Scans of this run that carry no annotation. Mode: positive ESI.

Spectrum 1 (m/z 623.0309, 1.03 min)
Ion m/z:
125.9930, 287.9503, 289.9449, 331.9521, 333.9521, 351.9610, 373.9625, 393.9714, 413.9773, 415.9720, 455.9852, 457.9830, 475.9934, 477.9876, 540.0048, 541.0093, 558.0132, 623.0309
rel. int.:
5, 5, 7, 11, 5, 9, 5, 21, 17, 14, 17, 5, 25, 35, 99, 14, 30, 100

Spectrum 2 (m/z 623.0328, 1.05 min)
Ion m/z:
125.9923, 287.9482, 289.9426, 331.9535, 351.9619, 353.9577, 393.9717, 413.9787, 415.9716, 455.9893, 457.9851, 475.9937, 477.9897, 478.9893, 540.0062, 541.0117, 558.0180, 623.0331
rel. int.:
4, 4, 5, 9, 6, 4, 17, 11, 12, 15, 6, 16, 32, 5, 81, 10, 24, 100

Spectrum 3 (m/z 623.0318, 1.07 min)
Ion m/z:
269.9381, 289.9441, 331.9550, 351.9615, 353.9547, 373.9650, 393.9701, 395.9689, 413.9768, 415.9718, 455.9879, 457.9835, 475.9936, 477.9897, 540.0061, 541.0085, 558.0169, 623.0321
rel. int.:
5, 6, 13, 8, 5, 4, 24, 4, 15, 13, 21, 6, 25, 40, 100, 11, 32, 98

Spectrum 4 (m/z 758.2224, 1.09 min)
Ion m/z:
167.0542, 221.0868, 223.0630, 225.0406, 239.0944, 281.0533, 285.0072, 299.0606, 300.0611, 301.0684, 355.0677, 359.0255, 360.0266, 361.0229, 415.0351, 429.0917, 503.1038, 644.0113
rel. int.:
64, 11, 16, 37, 52, 13, 11, 100, 22, 16, 19, 64, 26, 13, 34, 15, 18, 11

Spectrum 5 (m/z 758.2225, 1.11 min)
Ion m/z:
167.0546, 168.0592, 225.0431, 239.0929, 281.0526, 285.0135, 299.0625, 300.0617, 344.9742, 355.0679, 356.0709, 359.0246, 360.0270, 361.0293, 415.0359, 416.0336, 429.0870, 503.1042
rel. int.:
49, 9, 38, 42, 13, 9, 100, 42, 19, 27, 15, 50, 22, 10, 32, 12, 21, 11

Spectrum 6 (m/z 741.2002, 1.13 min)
Ion m/z:
167.0553, 168.0551, 225.0391, 227.0558, 239.0944, 281.0479, 285.0130, 299.0601, 300.0615, 344.9784, 355.0648, 359.0259, 360.0297, 361.0243, 415.0350, 416.0350, 430.0839, 503.1129
rel. int.:
45, 10, 25, 7, 57, 10, 13, 65, 29, 11, 10, 100, 13, 30, 17, 8, 8, 10

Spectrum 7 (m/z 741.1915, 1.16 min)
Ion m/z:
149.0483, 167.0549, 225.0443, 239.0913, 281.0487, 285.0122, 286.0110, 299.0635, 300.0667, 344.9695, 355.0672, 356.0711, 359.0276, 361.0277, 415.0319, 416.0412, 418.9962, 622.0150
rel. int.:
9, 54, 15, 28, 26, 19, 11, 100, 12, 19, 9, 12, 93, 15, 12, 12, 14, 9

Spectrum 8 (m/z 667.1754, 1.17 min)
Ion m/z:
167.0554, 225.0417, 226.0413, 228.0428, 239.0925, 285.0047, 286.0185, 299.0657, 341.0202, 342.9947, 355.0695, 359.0297, 360.0270, 361.0247, 477.9950, 540.0029, 622.0305, 623.0326
rel. int.:
4, 10, 3, 3, 7, 4, 3, 7, 4, 3, 7, 22, 7, 7, 5, 10, 100, 11

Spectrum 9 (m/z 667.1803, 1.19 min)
Ion m/z:
167.0556, 226.0388, 239.0988, 281.0522, 285.0108, 287.0158, 299.0598, 343.0124, 355.0742, 359.0269, 360.0305, 361.0233, 418.9973, 477.9866, 540.0128, 558.0150, 622.0304, 623.0372
rel. int.:
5, 3, 10, 3, 4, 4, 4, 3, 7, 25, 7, 3, 7, 4, 5, 4, 100, 11

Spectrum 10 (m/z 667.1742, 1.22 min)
Ion m/z:
167.0548, 168.0464, 185.0368, 209.0355, 225.0402, 239.0930, 299.0621, 341.0075, 355.0714, 359.0276, 360.0231, 361.0254, 374.0529, 475.9888, 540.0062, 622.0289, 623.0269, 624.0323
rel. int.:
6, 3, 3, 4, 9, 13, 9, 5, 6, 26, 6, 5, 3, 4, 16, 100, 8, 3

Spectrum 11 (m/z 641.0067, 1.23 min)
Ion m/z:
158.9687, 230.0564, 232.9840, 239.0319, 327.0662, 352.9425, 414.8059, 416.1053, 423.2419, 538.0035, 541.1308, 602.0105, 603.0257, 641.0035
rel. int.:
33, 33, 43, 34, 34, 32, 33, 40, 33, 43, 33, 100, 52, 86

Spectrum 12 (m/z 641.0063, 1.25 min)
Ion m/z:
170.0793, 216.9977, 237.0787, 251.1129, 366.0135, 384.9939, 391.0320, 391.9834, 541.3096, 542.0811, 562.0102, 572.9434, 582.0314, 602.0200, 603.0261, 617.9545, 639.1639
rel. int.:
27, 24, 31, 22, 26, 21, 22, 29, 22, 24, 21, 21, 58, 100, 52, 21, 20

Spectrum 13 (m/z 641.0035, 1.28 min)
Ion m/z:
229.0332, 298.1209, 306.9856, 322.1541, 360.2482, 413.2654, 465.1536, 468.8051, 562.9904, 602.0230, 603.0415
rel. int.:
22, 21, 21, 20, 24, 20, 23, 20, 24, 100, 25

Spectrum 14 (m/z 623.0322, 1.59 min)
Ion m/z:
289.9429, 290.9267, 331.9538, 333.9504, 351.9597, 353.9566, 393.9686, 413.9753, 415.9721, 455.9882, 457.9836, 475.9931, 477.9888, 540.0054, 541.0105, 558.0164, 559.0159, 623.0313
rel. int.:
6, 6, 10, 5, 9, 5, 22, 13, 12, 16, 7, 22, 40, 95, 16, 34, 4, 100

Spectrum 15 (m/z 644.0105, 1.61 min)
Ion m/z:
267.1082, 462.8690, 511.8553, 518.0089, 522.9881, 602.0173, 623.0138, 644.0112
rel. int.:
6, 5, 6, 12, 5, 22, 6, 100

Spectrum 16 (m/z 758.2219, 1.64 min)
Ion m/z:
167.0532, 225.0420, 226.0468, 239.0933, 240.0925, 281.0497, 299.0598, 300.0611, 301.0583, 344.9766, 355.0658, 356.0731, 359.0282, 373.0814, 415.0401, 429.0864, 430.0829, 503.1090
rel. int.:
39, 23, 8, 39, 9, 19, 100, 21, 10, 9, 28, 16, 53, 8, 26, 15, 14, 13

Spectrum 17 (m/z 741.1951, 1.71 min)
Ion m/z:
167.0561, 168.0562, 225.0443, 239.0925, 281.0484, 282.0517, 299.0595, 300.0588, 301.0658, 303.0233, 341.0219, 344.9734, 355.0759, 359.0274, 360.0270, 415.0392, 416.0431, 622.0317
rel. int.:
45, 10, 22, 36, 19, 9, 100, 61, 10, 14, 14, 15, 21, 39, 23, 14, 12, 21

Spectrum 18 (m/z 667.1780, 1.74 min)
Ion m/z:
167.0532, 225.0360, 239.0971, 240.0906, 300.0635, 341.0144, 355.0706, 359.0305, 361.0285, 395.9620, 419.9917, 429.0930, 445.8085, 477.9859, 540.0009, 543.9440, 622.0309, 623.0264
rel. int.:
13, 8, 7, 4, 5, 7, 5, 17, 6, 4, 4, 4, 4, 5, 6, 4, 100, 15

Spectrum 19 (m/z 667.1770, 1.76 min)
Ion m/z:
149.0434, 150.0471, 167.0585, 192.9810, 225.0418, 239.0935, 299.0645, 341.0094, 342.9978, 359.0280, 361.0275, 413.9679, 418.9950, 478.0014, 539.9997, 558.0153, 622.0292, 623.0343
rel. int.:
6, 6, 5, 4, 11, 7, 7, 6, 5, 8, 5, 5, 8, 8, 13, 9, 100, 15

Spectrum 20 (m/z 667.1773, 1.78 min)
Ion m/z:
167.0524, 223.0809, 225.0490, 226.0446, 239.0946, 285.0111, 299.0606, 303.0161, 304.0342, 311.9518, 355.0668, 359.0300, 401.0198, 477.9875, 540.0077, 602.0153, 622.0294, 623.0269
rel. int.:
11, 6, 14, 7, 17, 15, 12, 7, 5, 5, 6, 21, 5, 5, 5, 5, 100, 18

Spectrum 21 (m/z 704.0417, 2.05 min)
Ion m/z:
161.0498, 286.9534, 303.1693, 307.0952, 535.9543, 541.8010, 583.8877, 601.9998, 602.0314, 603.0356, 644.0122, 685.9814
rel. int.:
4, 5, 5, 6, 5, 4, 4, 7, 13, 5, 100, 8

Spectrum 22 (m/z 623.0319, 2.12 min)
Ion m/z:
289.9447, 290.9254, 331.9544, 351.9596, 353.9563, 373.9642, 393.9707, 413.9783, 415.9714, 455.9871, 457.9821, 475.9948, 477.9901, 478.9854, 540.0060, 541.0100, 558.0165, 623.0327
rel. int.:
7, 6, 11, 7, 5, 5, 23, 11, 14, 19, 5, 22, 41, 4, 100, 11, 34, 95

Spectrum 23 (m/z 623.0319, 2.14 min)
Ion m/z:
289.9433, 290.9244, 331.9539, 351.9603, 353.9549, 373.9636, 393.9715, 413.9783, 415.9735, 455.9861, 457.9826, 475.9933, 477.9903, 478.9893, 540.0060, 541.0081, 558.0172, 623.0315
rel. int.:
6, 5, 13, 8, 5, 4, 19, 15, 10, 17, 6, 27, 38, 5, 100, 11, 32, 100

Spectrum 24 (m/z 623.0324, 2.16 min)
Ion m/z:
289.9456, 329.9576, 331.9535, 351.9603, 353.9526, 393.9699, 413.9772, 415.9725, 455.9870, 457.9808, 475.9942, 477.9882, 478.9854, 540.0056, 541.0078, 558.0165, 559.0215, 623.0298
rel. int.:
7, 4, 9, 9, 4, 18, 15, 14, 19, 7, 18, 39, 4, 93, 11, 31, 5, 100

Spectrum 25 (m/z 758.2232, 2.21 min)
Ion m/z:
149.0461, 167.0570, 223.0629, 225.0428, 239.0948, 281.0494, 285.0133, 299.0599, 300.0627, 301.0569, 344.9747, 355.0700, 356.0648, 359.0306, 360.0296, 361.0247, 415.0335, 429.0871
rel. int.:
14, 44, 15, 13, 72, 24, 16, 100, 43, 19, 12, 46, 24, 51, 24, 14, 27, 23

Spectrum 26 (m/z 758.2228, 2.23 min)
Ion m/z:
149.0428, 167.0549, 225.0402, 227.0399, 239.0938, 240.0959, 281.0519, 299.0594, 300.0646, 301.0587, 344.9735, 355.0727, 356.0709, 359.0299, 360.0237, 361.0255, 415.0305, 429.0947
rel. int.:
12, 27, 40, 16, 60, 11, 19, 100, 26, 23, 13, 29, 15, 54, 27, 16, 28, 10

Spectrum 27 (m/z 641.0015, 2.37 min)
Ion m/z:
157.1015, 161.1015, 244.0316, 305.0972, 323.1342, 376.1606, 394.9585, 410.9656, 517.9992, 520.5277, 602.0286, 638.9644, 641.0018
rel. int.:
14, 20, 18, 15, 34, 21, 15, 18, 23, 16, 100, 15, 22

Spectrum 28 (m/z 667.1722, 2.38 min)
Ion m/z:
171.0126, 177.0849, 223.0646, 225.0419, 286.0156, 299.0540, 341.0023, 355.0707, 359.0275, 361.0280, 373.0892, 419.9934, 496.8654, 522.0101, 540.0148, 558.0035, 622.0289, 623.0338
rel. int.:
6, 4, 5, 12, 6, 5, 6, 5, 16, 8, 5, 5, 5, 5, 8, 4, 100, 24

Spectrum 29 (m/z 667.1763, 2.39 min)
Ion m/z:
149.0486, 168.0576, 225.0398, 226.0405, 240.0952, 255.9626, 267.1195, 269.9928, 299.0603, 355.0772, 359.0302, 360.0267, 456.7861, 478.0053, 540.0049, 602.0217, 622.0297, 623.0223
rel. int.:
8, 5, 9, 5, 5, 6, 5, 5, 7, 4, 18, 10, 5, 6, 5, 6, 100, 25

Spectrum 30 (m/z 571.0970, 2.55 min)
Ion m/z:
226.0254, 279.0916, 293.0132, 301.0732, 302.0760, 303.0698
rel. int.:
4, 2, 14, 100, 15, 4

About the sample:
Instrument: maXis
Study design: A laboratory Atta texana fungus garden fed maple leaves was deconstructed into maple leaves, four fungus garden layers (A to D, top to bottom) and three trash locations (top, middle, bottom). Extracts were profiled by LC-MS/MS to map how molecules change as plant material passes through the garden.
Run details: material: standard mix: sulfamethazine, sulfamethizole, sulfachloropyridazine, sulfadimethoxine, amitriptyline, coumarin; method: C18 reversed phase LC, maXis Q-TOF, ESI positive; run type: standard; extract: methanol (100%)
Dataset: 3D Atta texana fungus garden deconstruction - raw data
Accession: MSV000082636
